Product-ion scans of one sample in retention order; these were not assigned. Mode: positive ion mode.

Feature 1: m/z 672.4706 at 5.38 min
70-100%: 672.473 / 655.450 | 10-30%: 119.086 | 0-10%: 120.088

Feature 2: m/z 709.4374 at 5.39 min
70-100%: 709.435 | 0-10%: 707.557 / 692.474 / 679.999 / 679.488 / 431.250 / 431.221 / 184.076 / 88.113 / 59.063

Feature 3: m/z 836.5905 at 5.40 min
70-100%: 778.539 | 30-70%: 836.599 | 10-30%: 184.072 | 0-10%: 818.597 / 576.510 / 429.377 / 165.091

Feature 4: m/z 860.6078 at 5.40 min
70-100%: 860.604 | 30-70%: 842.592 / 518.489 | 10-30%: 600.501 | 0-10%: 802.600 / 802.555 / 802.514 / 800.561 / 680.551 / 599.506 / 536.503 / 500.485 / 413.266 / 262.255

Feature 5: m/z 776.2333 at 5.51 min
70-100%: 776.232 | 30-70%: 445.120 / 371.102 / 355.071 | 10-30%: 741.195 / 503.108 / 429.089 / 341.019 / 281.052 | 0-10%: 519.136 / 415.038 / 297.083 / 266.999 / 223.064

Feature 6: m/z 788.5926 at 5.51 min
70-100%: 730.539 | 10-30%: 788.592 / 184.073

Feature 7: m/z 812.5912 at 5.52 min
70-100%: 754.536 | 30-70%: 812.592 | 10-30%: 184.072

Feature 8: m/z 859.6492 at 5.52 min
70-100%: 413.268 | 10-30%: 469.354

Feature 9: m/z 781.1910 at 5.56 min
70-100%: 781.193 | 0-10%: 746.191 / 448.118 / 447.119 / 432.090 / 431.088 / 374.100 / 373.103 / 372.100 / 358.066 / 357.068 / 356.071 / 283.049 / 184.073

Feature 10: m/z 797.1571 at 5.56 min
70-100%: 797.156 | 0-10%: 752.517 / 741.565 / 741.536 / 738.480 / 737.550 / 737.527 / 624.046 / 614.468 / 612.022 / 184.073

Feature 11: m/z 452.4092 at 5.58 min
70-100%: 452.410 | 30-70%: 182.116 | 0-10%: 420.385 / 417.401 / 410.333 / 239.149 / 200.128 / 100.040

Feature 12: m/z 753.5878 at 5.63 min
70-100%: 753.584 | 10-30%: 184.073 | 0-10%: 736.573 / 736.447 / 735.584 / 694.449 / 693.445 / 693.417 / 570.452 / 548.471 / 146.983

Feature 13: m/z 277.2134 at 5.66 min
70-100%: 235.169 | 10-30%: 179.110 | 0-10%: 57.074

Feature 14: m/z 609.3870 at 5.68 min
70-100%: 489.389 | 10-30%: 256.232 / 59.063 | 0-10%: 59.069

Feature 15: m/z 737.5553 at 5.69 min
70-100%: 737.556 | 10-30%: 678.488 / 554.490 | 0-10%: 735.222 / 719.577 / 719.555 / 579.537 / 184.070

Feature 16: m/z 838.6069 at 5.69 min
70-100%: 780.553 | 30-70%: 838.599 | 10-30%: 184.074

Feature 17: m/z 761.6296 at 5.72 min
70-100%: 703.574 | 10-30%: 184.073

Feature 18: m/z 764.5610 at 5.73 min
70-100%: 764.556 | 10-30%: 726.558 / 725.550 / 184.071 | 0-10%: 747.536 / 706.587 / 706.548 / 705.579 / 667.499 / 666.466 / 623.495 / 619.472 / 579.529 / 542.496

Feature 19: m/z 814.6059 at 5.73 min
70-100%: 756.551 | 10-30%: 814.600 / 184.072

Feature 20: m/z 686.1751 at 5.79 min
70-100%: 371.103 / 355.070 | 10-30%: 429.091 / 341.019 / 281.047 / 266.999 / 223.065 | 0-10%: 669.148 / 445.118 / 429.140 / 297.086 / 207.028

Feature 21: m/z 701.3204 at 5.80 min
70-100%: 184.074 | 10-30%: 184.088

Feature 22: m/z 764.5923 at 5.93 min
70-100%: 623.503 | 10-30%: 706.541 / 184.073 | 0-10%: 337.271

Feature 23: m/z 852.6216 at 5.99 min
70-100%: 852.612 / 794.570 | 10-30%: 184.072 | 0-10%: 834.606 / 834.573

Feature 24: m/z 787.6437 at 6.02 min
70-100%: 729.589 | 10-30%: 787.648 / 184.074 | 0-10%: 728.465 / 727.587 / 727.559

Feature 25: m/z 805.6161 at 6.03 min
70-100%: 805.610 | 10-30%: 184.072 | 0-10%: 803.990 / 782.565 / 746.483 / 622.487 / 621.474

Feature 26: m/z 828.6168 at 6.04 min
70-100%: 769.476 / 645.483 | 0-10%: 770.565 / 623.500

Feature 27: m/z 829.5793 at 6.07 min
70-100%: 770.481 / 646.487 | 10-30%: 645.483 | 0-10%: 771.570 / 769.477 / 624.508

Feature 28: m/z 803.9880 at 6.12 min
70-100%: 783.570 / 782.568 / 745.474 / 621.482 / 184.073 | 30-70%: 784.580 | 10-30%: 758.563 / 185.077 | 0-10%: 780.538 / 599.497

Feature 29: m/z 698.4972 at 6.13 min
70-100%: 681.467 | 30-70%: 698.498 | 10-30%: 119.086

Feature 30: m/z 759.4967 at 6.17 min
70-100%: 184.074 | 30-70%: 185.076 | 10-30%: 757.151 | 0-10%: 497.343 / 184.964 / 125.001

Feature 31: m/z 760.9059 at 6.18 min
70-100%: 184.074 | 30-70%: 185.077 | 10-30%: 186.078 | 0-10%: 758.139 / 125.000

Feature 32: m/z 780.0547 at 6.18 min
70-100%: 759.574 / 758.575 | 30-70%: 760.575 / 184.073 | 10-30%: 760.605 / 597.481 | 0-10%: 721.476 / 185.077

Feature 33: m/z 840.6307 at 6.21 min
70-100%: 782.563 | 10-30%: 184.076

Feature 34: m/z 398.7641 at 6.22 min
70-100%: 319.198 | 30-70%: 398.763 | 10-30%: 363.356 | 0-10%: 345.350 / 162.945 / 135.116

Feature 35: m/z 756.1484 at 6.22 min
70-100%: 184.074 | 0-10%: 185.076

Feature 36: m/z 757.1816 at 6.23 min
70-100%: 184.073 | 10-30%: 496.339 | 0-10%: 355.067 / 185.081

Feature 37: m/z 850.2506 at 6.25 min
70-100%: 850.246 | 10-30%: 815.209 / 445.122 / 429.088 / 371.102 / 355.070 | 0-10%: 792.593 / 519.142 / 503.108 / 341.019 / 297.087 / 281.050 / 266.999 / 223.065

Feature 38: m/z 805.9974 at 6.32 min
70-100%: 785.591 / 784.578 | 30-70%: 786.581 / 747.495 / 623.501 / 184.074 | 10-30%: 747.598 / 747.563 / 580.537 | 0-10%: 781.538 / 623.473 / 601.521 / 504.337 / 185.080

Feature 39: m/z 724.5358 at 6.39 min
70-100%: 583.510 | 30-70%: 337.272 | 10-30%: 388.259 / 335.257 | 0-10%: 390.280

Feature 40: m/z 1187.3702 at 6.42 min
70-100%: 806.568 / 784.585 | 0-10%: 808.580 / 785.562 / 747.508 / 747.480 / 184.072

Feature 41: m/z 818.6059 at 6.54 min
70-100%: 818.604 | 10-30%: 760.584 / 184.073

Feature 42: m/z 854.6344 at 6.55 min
70-100%: 854.631 / 796.586 | 10-30%: 184.071 | 0-10%: 769.594 / 767.570 / 626.531

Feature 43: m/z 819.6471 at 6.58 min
70-100%: 761.587 | 10-30%: 184.073 | 0-10%: 760.582

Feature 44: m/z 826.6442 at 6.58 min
70-100%: 768.588 | 30-70%: 826.633 | 10-30%: 184.072

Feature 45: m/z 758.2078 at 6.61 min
70-100%: 184.074 | 0-10%: 185.076

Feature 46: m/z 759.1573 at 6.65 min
70-100%: 184.073 | 10-30%: 185.077

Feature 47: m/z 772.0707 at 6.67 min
70-100%: 184.073 | 30-70%: 761.585 / 760.585 | 10-30%: 772.073 / 185.077 | 0-10%: 724.491 / 723.497

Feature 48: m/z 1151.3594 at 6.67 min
70-100%: 782.567 / 760.582 | 30-70%: 1151.365 | 0-10%: 783.550 / 780.604 / 761.589 / 723.498 / 599.503 / 184.069

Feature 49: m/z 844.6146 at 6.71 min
70-100%: 786.600 | 10-30%: 184.073

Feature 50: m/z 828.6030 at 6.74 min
70-100%: 828.609 | 10-30%: 770.603 / 184.073 | 0-10%: 824.542 / 769.542

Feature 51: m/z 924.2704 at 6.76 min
70-100%: 924.268 | 10-30%: 889.229 / 445.118 / 429.088 / 371.101 / 355.069 | 0-10%: 519.139 / 503.108 / 341.017 / 297.081 / 281.051 / 266.998 / 223.063

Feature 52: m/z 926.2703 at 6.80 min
70-100%: 926.267 | 10-30%: 891.229 / 371.105 | 0-10%: 447.118 / 445.118 / 431.086 / 430.090 / 429.083 / 373.099 / 372.107 / 357.067 / 356.067 / 355.070 / 281.054

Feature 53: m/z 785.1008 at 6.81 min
70-100%: 184.074 | 10-30%: 185.076 | 0-10%: 783.590 / 761.608 / 760.558

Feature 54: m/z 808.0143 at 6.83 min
70-100%: 787.605 / 786.603 | 30-70%: 788.611 / 749.505 / 625.517 / 184.074 | 10-30%: 603.539 | 0-10%: 185.079 / 146.981

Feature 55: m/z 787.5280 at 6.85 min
70-100%: 184.073 | 30-70%: 185.076 | 10-30%: 785.090 | 0-10%: 525.374 / 125.000

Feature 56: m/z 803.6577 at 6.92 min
70-100%: 803.656 | 30-70%: 745.593 | 10-30%: 184.073 | 0-10%: 744.579

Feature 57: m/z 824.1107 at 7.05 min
70-100%: 184.073 | 10-30%: 812.616 | 0-10%: 813.633 / 813.605 / 185.076

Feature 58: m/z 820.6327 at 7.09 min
70-100%: 820.625 / 762.600 | 10-30%: 184.073

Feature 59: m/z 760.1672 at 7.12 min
70-100%: 184.073 | 0-10%: 185.077

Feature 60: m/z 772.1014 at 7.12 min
70-100%: 184.073 | 30-70%: 630.553 | 0-10%: 772.108 / 762.597 / 759.635 / 631.564 / 185.076

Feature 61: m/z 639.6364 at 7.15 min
70-100%: 639.639 | 30-70%: 88.114 | 10-30%: 534.521 | 0-10%: 622.390 / 566.355 / 552.528 / 534.560 / 264.270

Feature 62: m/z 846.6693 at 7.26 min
70-100%: 788.614 | 10-30%: 184.073

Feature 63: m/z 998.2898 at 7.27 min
70-100%: 998.288 | 10-30%: 963.248 / 445.119 / 429.089 / 371.101 / 355.071 | 0-10%: 947.222 / 519.137 / 503.105 / 415.036 / 341.017 / 297.083 / 281.049 / 266.999

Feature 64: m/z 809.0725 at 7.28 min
70-100%: 749.563 | 30-70%: 625.562 | 10-30%: 750.585 / 625.594 / 184.073 | 0-10%: 785.648 / 783.640 / 775.577 / 750.557 / 748.565 / 721.545 / 624.576 / 624.554 / 603.579

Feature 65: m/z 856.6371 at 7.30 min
70-100%: 856.637 / 798.634 | 10-30%: 184.073

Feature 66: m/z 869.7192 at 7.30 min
70-100%: 811.667 | 10-30%: 869.710 / 184.073

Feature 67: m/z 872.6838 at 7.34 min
70-100%: 814.632 | 10-30%: 184.073

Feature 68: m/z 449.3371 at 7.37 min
70-100%: 449.337 | 30-70%: 59.063 | 10-30%: 419.310

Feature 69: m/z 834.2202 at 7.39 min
70-100%: 834.215 | 10-30%: 371.101 / 355.069 | 0-10%: 775.589 / 651.593 / 650.587 / 447.106 / 445.120 / 429.090 / 341.018 / 297.080 / 281.051 / 267.000 / 223.064

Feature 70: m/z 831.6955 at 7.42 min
70-100%: 831.694 | 10-30%: 773.648 / 184.073

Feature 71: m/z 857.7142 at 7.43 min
70-100%: 799.664 | 10-30%: 184.073 | 0-10%: 797.647

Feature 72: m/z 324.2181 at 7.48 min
70-100%: 324.223 | 30-70%: 279.167 / 149.022 | 10-30%: 205.081 | 0-10%: 223.098 / 205.090

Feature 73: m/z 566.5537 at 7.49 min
70-100%: 548.536 | 30-70%: 566.550 | 10-30%: 493.393 / 264.269 / 236.237 | 0-10%: 549.548 / 549.527 / 549.446 / 531.521 / 530.530 / 530.500

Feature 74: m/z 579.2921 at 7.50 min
70-100%: 301.140 | 10-30%: 579.287

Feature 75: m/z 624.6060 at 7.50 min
70-100%: 624.599 | 30-70%: 589.518 / 327.256 | 10-30%: 607.539 / 606.566 / 575.535 / 435.350 / 325.245 / 59.063 | 0-10%: 607.486 / 588.516 / 491.409 / 463.378 / 327.284

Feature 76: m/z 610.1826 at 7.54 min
70-100%: 610.184 | 30-70%: 355.071 | 10-30%: 575.503 | 0-10%: 577.128 / 489.050 / 415.038 / 400.983 / 339.289 / 337.272 / 313.273 / 311.258 / 281.053 / 266.999 / 221.084

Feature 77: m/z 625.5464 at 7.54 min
70-100%: 608.398 / 59.064 | 10-30%: 608.534 / 109.105

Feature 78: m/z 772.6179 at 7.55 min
70-100%: 772.614 | 10-30%: 631.564 / 184.073 | 0-10%: 770.112

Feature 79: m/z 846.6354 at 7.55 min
70-100%: 846.632 | 10-30%: 788.663 / 787.563 | 0-10%: 788.611 / 787.660 / 786.534 / 684.633 / 683.643 / 663.577 / 663.547 / 641.592 / 579.543 / 370.362 / 184.074

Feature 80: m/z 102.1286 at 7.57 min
70-100%: 102.128 | 30-70%: 60.047 | 10-30%: 60.083

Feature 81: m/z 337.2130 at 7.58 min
70-100%: 337.212 / 59.062 | 10-30%: 175.142 / 84.079 | 0-10%: 245.226 / 121.099 / 119.091 / 69.074

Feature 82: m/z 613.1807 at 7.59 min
70-100%: 613.182 | 10-30%: 358.070 / 357.066 | 0-10%: 578.504 / 492.054 / 356.070 / 355.067 / 338.267 / 315.274 / 314.278 / 313.273 / 282.046 / 267.001 / 223.080

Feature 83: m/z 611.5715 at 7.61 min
70-100%: 576.506 | 10-30%: 338.276 / 314.276 / 313.274 | 0-10%: 337.274

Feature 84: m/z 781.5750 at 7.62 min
70-100%: 390.310 / 389.304 | 30-70%: 393.300 | 10-30%: 663.443 / 640.582 / 513.311 / 392.297 | 0-10%: 640.555 / 639.607 / 467.332 / 389.339 / 363.289 / 295.319

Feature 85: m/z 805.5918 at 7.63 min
70-100%: 805.590 | 10-30%: 143.156 | 0-10%: 664.568 / 663.414 / 421.350 / 421.326 / 420.334 / 420.314 / 386.289 / 386.275 / 385.287 / 385.267 / 335.322 / 143.116

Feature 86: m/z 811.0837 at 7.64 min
70-100%: 751.580 / 627.588 | 10-30%: 752.588 / 626.579 | 0-10%: 787.674 / 750.592 / 750.571 / 184.072

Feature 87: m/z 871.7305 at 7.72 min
70-100%: 813.682 | 10-30%: 871.733 / 184.073

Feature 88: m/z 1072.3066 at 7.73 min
70-100%: 1072.305 | 10-30%: 1037.268 / 445.119 / 371.102 / 355.070 | 0-10%: 1021.241 / 577.123 / 519.132 / 503.104 / 429.089 / 341.017 / 281.051 / 266.998 / 221.087

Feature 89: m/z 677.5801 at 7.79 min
70-100%: 677.573 | 30-70%: 579.527 | 10-30%: 59.065 | 0-10%: 659.551 / 617.188 / 369.346

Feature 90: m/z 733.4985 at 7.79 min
70-100%: 733.508 | 10-30%: 71.065 | 0-10%: 592.596 / 369.349

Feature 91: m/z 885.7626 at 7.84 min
70-100%: 827.688 | 10-30%: 184.074 | 0-10%: 825.668

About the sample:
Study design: Huh-7 (HuH-7 Lok) hepatoma cells with stable overexpression or shRNA knockdown of NAFLD-associated genes (GCKR, PPP1R3B, TM6SF2) were lipid-starved and loaded with oleic acid. Untargeted lipidomics compares each modified line with its vector or non-targeting control.
Method: positive mode QTOF lipidomics
Run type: pooled QC
Data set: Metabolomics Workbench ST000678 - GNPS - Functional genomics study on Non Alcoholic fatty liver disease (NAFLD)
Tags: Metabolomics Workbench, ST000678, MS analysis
